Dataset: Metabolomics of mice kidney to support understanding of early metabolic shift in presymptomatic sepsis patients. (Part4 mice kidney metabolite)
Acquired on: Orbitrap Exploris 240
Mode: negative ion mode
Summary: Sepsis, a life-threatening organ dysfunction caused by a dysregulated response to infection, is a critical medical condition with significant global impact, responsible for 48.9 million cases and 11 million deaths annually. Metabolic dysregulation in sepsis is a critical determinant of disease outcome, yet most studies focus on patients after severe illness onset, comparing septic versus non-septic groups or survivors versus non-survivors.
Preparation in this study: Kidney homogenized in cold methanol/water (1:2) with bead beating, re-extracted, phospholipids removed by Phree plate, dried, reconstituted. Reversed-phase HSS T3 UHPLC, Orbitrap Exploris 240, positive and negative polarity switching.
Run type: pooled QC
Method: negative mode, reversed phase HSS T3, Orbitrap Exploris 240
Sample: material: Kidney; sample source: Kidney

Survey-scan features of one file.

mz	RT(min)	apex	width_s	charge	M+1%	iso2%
223.902	13.48	1.1e5	21	-	-	-
227.796	13.52	6.1e4	2	-	-	-
201.859	13.54	1.0e5	3	-	-	-
132.923	13.55	1.3e5	3	-	-	-
175.962	13.60	7.0e4	23	-	-	-
271.893	13.69	5.7e4	12	-	-	-
688.752	13.75	5.7e4	20	-	-	-
312.836	13.85	1.5e5	3	-	-	-
338.874	13.85	1.3e5	6	-	-	-
223.901	13.85	1.2e5	14	-	-	-
199.851	13.85	1.1e5	3	-	-	-
462.878	13.87	6.3e4	14	-	-	-
201.859	14.03	9.7e4	3	-	-	-
227.796	14.03	7.1e4	11	-	-	-
132.923	14.04	1.5e5	3	-	-	-
223.902	14.12	1.4e5	15	-	-	-
515.823	14.16	3.6e5	3	-	-	-
102.932	14.16	3.6e5	3	-	-	-
338.874	14.16	3.5e5	3	-	-	-
201.859	14.16	3.4e5	3	-	-	-
158.939	14.16	3.3e5	3	-	-	-
660.710	14.16	2.5e5	4	-	-	-
114.949	14.16	2.1e5	3	-	-	-
222.950	14.16	2.0e5	4	-	-	-
350.858	14.16	1.9e5	3	-	-	-
498.785	14.16	1.8e5	3	-	-	-
527.807	14.16	1.8e5	3	-	-	-
202.929	14.16	1.6e5	4	-	-	-
175.962	14.16	1.5e5	3	-	-	-
116.921	14.16	1.3e5	5	-	-	-
307.893	14.16	1.1e5	7	-	-	-
262.859	14.16	1.1e5	3	-	-	-
583.810	14.16	9.2e4	5	-	-	-
102.942	14.16	8.5e4	6	-	-	-
336.879	14.16	7.4e4	7	-	-	-
657.717	14.16	7.2e4	11	-	-	-
654.720	14.16	6.9e4	3	-	-	-
191.937	14.16	6.4e4	9	-	-	-
120.908	14.16	6.0e4	40	-	-	-
210.916	14.16	5.7e4	8	-	-	-
